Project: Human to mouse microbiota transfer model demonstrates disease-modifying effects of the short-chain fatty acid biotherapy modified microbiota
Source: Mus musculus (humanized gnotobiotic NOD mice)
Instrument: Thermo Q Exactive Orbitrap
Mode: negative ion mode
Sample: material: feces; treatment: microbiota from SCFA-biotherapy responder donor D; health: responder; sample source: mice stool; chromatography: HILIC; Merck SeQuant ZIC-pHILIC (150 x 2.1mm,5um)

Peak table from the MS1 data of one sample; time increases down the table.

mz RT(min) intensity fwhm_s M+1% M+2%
430.157 14.48 5.5e5 20 - -
249.097 14.48 5.2e5 36 - -
188.085 14.48 4.0e5 15 - -
416.167 14.48 3.9e5 60 - -
188.074 14.48 3.7e5 15 - -
389.073 14.49 2.1e6 18 21 -
87.008 14.49 5.3e5 14 - -
171.030 14.49 4.8e5 21 - -
123.061 14.49 4.6e5 16 - -
94.980 14.51 2.4e6 22 - -
260.077 14.51 1.4e6 29 - -
237.061 14.51 1.0e6 57 - -
228.118 14.51 8.3e5 25 - -
176.044 14.51 5.5e5 17 - -
444.136 14.51 4.3e5 26 - -
255.051 14.52 1.1e6 28 - -
187.025 14.52 8.4e5 20 - -
442.119 14.52 4.8e5 14 - -
267.029 14.52 4.4e5 16 - -
485.150 14.52 4.3e5 60 - -
415.172 14.52 3.9e5 28 - -
275.076 14.52 3.8e5 17 - -
298.115 14.52 3.5e5 15 - -
205.071 14.54 1.2e6 29 - -
296.076 14.54 7.1e5 20 - -
261.072 14.54 6.6e5 15 - -
226.083 14.54 6.1e5 16 - -
998.309 14.54 4.6e5 14 81 -
238.039 14.56 1.6e6 16 - -
153.017 14.56 6.5e5 16 - -
334.126 14.56 5.1e5 12 - -
145.050 14.56 4.9e5 41 - -
315.054 14.56 3.5e5 18 - -
121.029 14.57 1.1e6 21 - -
155.065 14.57 9.1e5 17 - -
221.078 14.57 7.7e5 37 - -
225.061 14.57 6.5e5 26 - -
315.137 14.57 3.7e5 14 - -
619.106 14.59 6.7e5 16 - -
404.178 14.59 6.4e5 16 - -
367.105 14.59 5.9e5 14 - -
452.140 14.59 4.2e5 71 - -
1064.832 14.59 4.0e5 20 - -
215.115 14.59 3.9e5 15 - -
501.145 14.59 3.6e5 32 - -
201.039 14.60 8.4e5 58 - -
146.065 14.60 5.5e5 14 - -
347.157 14.60 3.7e5 19 - -
270.061 14.62 1.1e6 18 - -
206.067 14.62 5.9e5 14 - -
242.078 14.62 5.5e5 15 - -
215.023 14.62 4.7e5 15 - -
258.109 14.62 3.5e5 22 - -
216.051 14.63 2.5e6 33 - -
311.056 14.63 8.2e5 58 - -
285.028 14.63 7.6e5 18 - -
331.163 14.63 6.3e5 19 - -
87.008 14.63 5.9e5 5 - -
309.109 14.63 5.9e5 22 - -
286.105 14.63 5.3e5 22 - -
425.167 14.63 3.6e5 23 - -
314.135 14.65 2.8e6 16 - -
164.072 14.65 1.9e6 16 - -
244.082 14.65 1.3e6 19 - -
501.095 14.65 1.0e6 21 21 -
314.101 14.65 7.7e5 24 - -
269.066 14.65 5.8e5 36 - -
344.110 14.65 5.8e5 12 - -
1003.194 14.65 5.5e5 20 - -
125.024 14.65 4.7e5 58 - -
227.023 14.65 4.6e5 17 - -
334.061 14.65 4.2e5 23 - -
289.052 14.65 4.2e5 9 - -
324.093 14.65 4.1e5 15 - -
206.057 14.66 1.4e6 34 - -
223.109 14.66 1.2e6 12 - -
210.040 14.66 8.3e5 37 - -
446.178 14.66 5.3e5 24 - -
246.007 14.66 3.9e5 16 - -
394.172 14.68 4.4e5 20 - -
301.104 14.68 4.2e5 22 - -
156.066 14.68 3.5e5 50 - -
259.012 14.69 5.5e5 20 - -
383.156 14.69 3.9e5 20 - -
299.041 14.71 1.3e6 17 - -
391.135 14.71 1.2e6 27 - -
225.007 14.71 1.2e6 28 - -
333.728 14.71 7.5e5 8 - -
366.105 14.71 3.4e5 26 - -
187.109 14.72 2.8e6 15 11 -
202.083 14.74 1.1e6 17 - -
278.088 14.74 8.7e5 30 - -
186.051 14.74 5.2e5 19 - -
279.017 14.74 4.9e5 19 - -
416.119 14.74 4.0e5 26 - -
381.082 14.74 3.4e5 35 - -
501.597 14.75 6.2e5 16 - -
302.087 14.75 4.9e5 30 - -
295.093 14.75 3.7e5 16 - -
259.082 14.77 9.5e5 17 - -
222.991 14.77 6.7e5 17 - -
132.066 14.77 5.5e5 15 - -
199.061 14.78 8.5e5 16 - -
194.039 14.78 7.3e5 22 - -
87.008 14.78 6.5e5 11 - -
316.067 14.78 3.5e5 29 - -
361.123 14.80 1.4e6 24 - -
241.035 14.80 1.3e6 18 - -
231.051 14.80 9.3e5 54 - -
458.146 14.80 7.9e5 16 - -
260.089 14.80 5.5e5 18 - -
258.061 14.80 4.1e5 53 - -
131.054 14.80 3.6e5 16 - -
146.061 14.81 1.3e6 6 - -
161.056 14.81 6.3e5 18 - -
318.082 14.81 5.5e5 15 - -
414.126 14.81 5.4e5 24 - -
431.178 14.81 5.0e5 29 - -
311.098 14.81 3.4e5 21 - -
299.136 14.83 3.2e6 18 17 -
265.083 14.83 1.4e6 15 - -
213.017 14.83 1.3e6 16 - -
276.072 14.83 9.5e5 31 - -
235.065 14.83 4.8e5 19 - -
419.131 14.84 2.5e6 26 - -
222.044 14.84 2.1e6 39 - -
312.120 14.84 8.0e5 13 - -
182.046 14.84 7.3e5 20 - -
325.034 14.84 6.0e5 15 - -
471.181 14.84 4.1e5 24 - -
287.035 14.84 4.0e5 8 - -
128.030 14.84 4.0e5 6 - -
440.132 14.84 3.9e5 11 - -
387.139 14.84 3.5e5 18 - -
232.046 14.86 2.8e6 14 10 -
150.023 14.86 1.9e6 16 - -
290.070 14.86 1.3e6 15 28 -
300.049 14.86 1.0e6 14 - -
290.100 14.86 7.3e5 26 - -
257.125 14.86 7.2e5 15 - -
335.146 14.86 7.0e5 18 - -
184.061 14.86 6.6e5 21 - -
243.018 14.86 5.9e5 61 - -
129.019 14.86 5.4e5 15 - -
249.051 14.86 4.7e5 14 - -
610.093 14.86 4.4e5 17 - -
201.007 14.86 4.2e5 12 - -
272.125 14.86 3.9e5 18 - -
446.184 14.86 3.8e5 19 - -
287.077 14.87 3.0e6 33 14 -
152.059 14.87 2.3e6 16 - -
348.091 14.87 1.9e6 25 - -
246.061 14.87 1.7e6 33 - -
307.053 14.87 1.5e6 13 - -
271.057 14.87 1.5e6 15 - -
181.014 14.87 1.4e6 17 - -
244.046 14.87 1.3e6 22 - -
245.078 14.87 1.1e6 16 - -
137.024 14.87 6.7e5 15 - -
241.002 14.87 6.6e5 17 - -
270.109 14.87 6.5e5 17 - -
153.055 14.87 6.3e5 19 - -
461.187 14.87 5.1e5 18 - -
488.161 14.87 4.6e5 22 - -
428.140 14.87 4.0e5 35 - -
310.057 14.87 3.7e5 22 - -
227.067 14.87 3.5e5 18 - -
184.001 14.89 2.2e6 16 - -
147.043 14.89 1.5e6 15 - -
347.121 14.89 9.0e5 13 - -
329.111 14.89 7.2e5 14 - -
354.103 14.89 5.4e5 15 - -
317.086 14.89 4.7e5 16 - -
204.087 14.89 4.6e5 17 - -
340.125 14.89 4.2e5 17 - -
420.133 14.89 4.2e5 22 - -
435.113 14.89 3.9e5 19 - -
225.124 14.89 3.9e5 17 - -
356.098 14.89 3.9e5 29 - -
146.033 14.90 3.0e6 14 - -
94.980 14.90 2.8e6 13 - -
224.067 14.90 2.6e6 15 - -
146.055 14.90 2.5e6 15 - -
297.083 14.90 1.9e6 27 - -
202.003 14.90 1.4e6 17 - -
453.102 14.90 1.3e6 8 - -
415.183 14.90 1.0e6 22 - -
293.099 14.90 7.2e5 13 - -
331.053 14.90 6.4e5 11 - -
186.026 14.90 5.2e5 16 - -
319.066 14.90 4.9e5 18 - -
447.173 14.90 4.5e5 14 - -
396.141 14.90 4.1e5 21 - -
283.105 14.90 3.9e5 28 - -
178.072 14.90 3.9e5 41 - -
176.056 14.90 3.8e5 30 - -
337.061 14.90 3.7e5 10 - -
488.197 14.90 3.4e5 23 - -
301.053 14.92 9.9e5 17 - -
228.051 14.92 8.8e5 29 - -
475.084 14.92 3.7e5 8 - -
315.131 14.92 3.7e5 24 - -
146.065 14.93 2.2e6 14 - -
249.062 14.93 9.6e5 44 - -
286.060 14.93 5.6e5 21 - -
316.084 14.93 5.1e5 12 - -
236.023 14.93 4.7e5 21 - -
280.104 14.95 6.6e5 15 - -
297.145 14.95 6.1e5 14 - -
240.018 14.95 4.1e5 17 - -
308.098 14.97 1.8e6 19 15 -
305.107 14.97 8.3e5 52 - -
290.045 14.97 6.6e5 20 - -
1084.351 14.97 5.5e5 16 - -
208.020 14.97 4.5e5 20 - -
384.094 14.97 4.0e5 24 - -
173.093 14.97 3.8e5 15 - -
308.055 14.97 3.8e5 6 - -
219.051 14.98 1.0e6 30 - -
303.071 14.98 9.9e5 26 - -
364.064 14.98 7.1e5 15 - -
280.092 14.98 6.5e5 7 - -
228.062 14.98 4.6e5 9 - -
144.078 15.00 1.4e6 14 - -
266.088 15.00 1.2e6 16 - -
290.087 15.00 1.1e6 33 - -
188.104 15.00 7.3e5 14 - -
306.119 15.00 5.3e5 24 - -
196.061 15.01 1.0e6 18 - -
360.065 15.01 8.8e5 22 28 -
87.008 15.01 8.2e5 11 - -
355.150 15.01 7.6e5 13 - -
301.079 15.01 5.0e5 41 - -
273.061 15.03 1.4e6 72 - -
94.030 15.03 5.7e5 14 - -
486.115 15.03 4.6e5 13 - -
248.023 15.03 3.8e5 23 - -
296.161 15.03 3.7e5 13 - -
465.183 15.03 3.5e5 10 - -
271.141 15.04 3.1e6 26 12 -
317.148 15.04 8.2e5 13 - -
167.043 15.04 7.7e5 11 - -
474.146 15.04 3.8e5 24 - -
343.126 15.04 3.5e5 10 - -
207.051 15.06 1.0e6 38 - -
347.157 15.06 6.9e5 13 - -
188.068 15.06 4.0e5 15 - -
141.017 15.07 1.4e6 18 - -
262.093 15.07 7.6e5 17 - -
127.051 15.07 7.1e5 15 - -
87.008 15.07 6.4e5 4 - -
381.101 15.07 6.1e5 15 - -
240.026 15.07 4.3e5 11 - -
85.029 15.07 4.3e5 18 - -
277.104 15.07 3.4e5 21 - -
325.125 15.09 1.4e6 11 - -
242.055 15.09 1.1e6 16 - -
152.072 15.10 7.6e5 13 - -
339.092 15.10 6.5e5 21 - -
162.049 15.10 4.9e5 17 - -
498.193 15.10 4.9e5 10 - -
261.061 15.10 4.6e5 47 - -
269.088 15.10 4.2e5 33 - -
445.157 15.10 4.1e5 16 - -
397.074 15.10 3.5e5 13 - -
321.078 15.10 3.4e5 16 - -
143.035 15.12 2.6e6 50 10 -
160.061 15.12 2.5e6 17 - -
199.025 15.12 1.5e6 21 - -
229.035 15.12 1.0e6 19 - -
302.055 15.12 9.1e5 16 - -
236.077 15.12 9.0e5 21 - -
95.014 15.12 4.2e5 22 - -
430.193 15.12 3.9e5 26 - -
371.120 15.12 3.7e5 18 - -
209.012 15.12 3.5e5 12 - -
223.028 15.12 3.4e5 21 - -
241.094 15.13 1.5e6 15 - -
357.141 15.13 1.4e6 18 14 -
149.045 15.13 1.2e6 19 - -
371.157 15.13 6.7e5 16 - -
153.017 15.13 5.2e5 20 - -
155.035 15.13 5.1e5 45 - -
162.041 15.13 4.8e5 9 - -
191.056 15.15 1.8e6 22 - -
213.040 15.15 8.0e5 36 - -
373.160 15.15 7.3e5 14 - -
158.046 15.15 7.0e5 21 - -
274.056 15.15 6.9e5 18 - -
87.008 15.15 6.8e5 13 - -
227.201 15.15 3.6e5 71 - -
94.980 15.16 2.8e6 6 - -
247.093 15.18 1.1e6 36 - -
340.111 15.18 9.0e5 16 - -
351.070 15.18 3.4e5 16 - -
378.103 15.18 3.4e5 22 - -
405.115 15.19 1.3e6 19 - -
310.068 15.19 9.4e5 16 - -
218.029 15.19 8.9e5 14 - -
286.092 15.19 6.4e5 38 - -
366.104 15.19 4.3e5 25 - -
245.029 15.19 4.1e5 21 - -
314.087 15.19 3.4e5 16 - -
338.088 15.21 1.2e6 19 - -
316.115 15.21 1.0e6 36 - -
245.066 15.21 9.4e5 22 - -
239.067 15.21 7.8e5 16 - -
312.094 15.21 6.9e5 14 - -
451.167 15.21 6.4e5 13 - -
388.146 15.21 5.2e5 18 - -
528.194 15.21 4.7e5 28 - -
334.076 15.21 4.6e5 20 - -
356.084 15.21 4.0e5 15 - -
137.040 15.22 3.1e6 16 - -
332.146 15.22 1.1e6 32 18 -
352.996 15.22 6.1e5 15 - -
313.152 15.22 4.5e5 15 - -
111.009 15.22 3.5e5 36 - -
374.168 15.24 1.5e6 17 20 -
115.003 15.24 1.4e6 18 - -
189.040 15.24 7.6e5 26 - -
154.012 15.25 2.3e6 15 - -
254.123 15.25 6.9e5 12 - -
284.044 15.25 6.3e5 28 - -
114.019 15.25 4.8e5 22 - -
229.046 15.27 1.2e6 18 - -
185.045 15.27 5.6e5 21 - -
190.072 15.27 5.1e5 15 - -
275.034 15.27 4.5e5 16 - -
187.987 15.27 4.2e5 16 - -
169.986 15.28 1.2e6 16 - -
243.098 15.28 5.7e5 26 - -
306.082 15.28 4.1e5 29 - -
282.065 15.30 9.0e5 15 - -
289.140 15.30 7.4e5 31 - -
229.012 15.30 7.4e5 13 - -
187.025 15.30 4.9e5 19 - -
486.184 15.30 3.7e5 18 - -
132.040 15.30 3.4e5 8 - -
159.030 15.31 3.2e6 16 7 -
329.111 15.31 9.3e5 14 - -
443.144 15.31 6.6e5 15 - -
387.115 15.31 5.8e5 51 - -
266.077 15.31 5.1e5 13 - -
210.052 15.31 4.0e5 14 - -
274.140 15.31 3.9e5 15 - -
268.048 15.31 3.4e5 57 - -
157.014 15.33 6.4e5 17 - -
198.040 15.33 6.2e5 22 - -
190.051 15.33 5.3e5 30 - -
219.016 15.33 5.3e5 14 - -
334.033 15.33 4.4e5 14 - -
115.040 15.35 7.0e5 20 - -
275.077 15.35 4.9e5 25 - -
458.141 15.38 1.4e6 19 21 -
126.019 15.38 4.0e5 15 - -
389.086 15.38 3.6e5 12 - -
203.067 15.39 2.9e6 18 8 -
230.030 15.39 2.4e6 15 12 -
202.035 15.39 1.4e6 25 - -
185.057 15.39 7.4e5 15 - -
323.725 15.39 7.1e5 16 44 -
245.012 15.39 3.7e5 19 - -
217.083 15.41 3.2e6 15 8 -
94.980 15.41 2.7e6 15 - -
200.068 15.41 6.6e5 15 - -
430.153 15.41 5.7e5 16 - -
174.023 15.41 5.2e5 13 - -
137.054 15.41 5.0e5 14 - -
408.096 15.41 3.6e5 17 - -
247.047 15.42 8.6e5 23 - -
973.187 15.42 7.9e5 20 38 -
285.120 15.42 6.7e5 15 - -
111.508 15.42 5.2e5 12 - -
281.033 15.42 4.3e5 15 - -
307.151 15.42 3.4e5 20 - -
243.051 15.44 2.2e6 17 - -
486.090 15.44 1.2e6 21 26 -
405.071 15.44 1.1e6 14 15 -
323.028 15.44 9.4e5 15 - -
123.992 15.44 9.2e5 10 - -
259.046 15.44 8.9e5 25 - -
123.998 15.44 7.3e5 17 - -
124.020 15.44 6.7e5 5 - -
317.110 15.44 5.7e5 25 - -
207.990 15.44 4.8e5 18 - -
301.116 15.44 4.5e5 15 - -
197.975 15.44 4.1e5 21 - -
242.114 15.44 3.9e5 14 - -
348.998 15.44 3.4e5 9 - -
249.022 15.45 2.8e6 13 - -
304.070 15.45 1.4e6 16 - -
271.004 15.45 7.3e5 12 - -
293.099 15.45 7.0e5 17 - -
413.131 15.45 6.7e5 20 - -
167.997 15.45 5.5e5 15 - -
149.986 15.45 4.6e5 16 - -
203.104 15.45 3.5e5 26 - -
274.104 15.47 1.5e6 27 15 -
146.082 15.47 8.9e5 14 - -
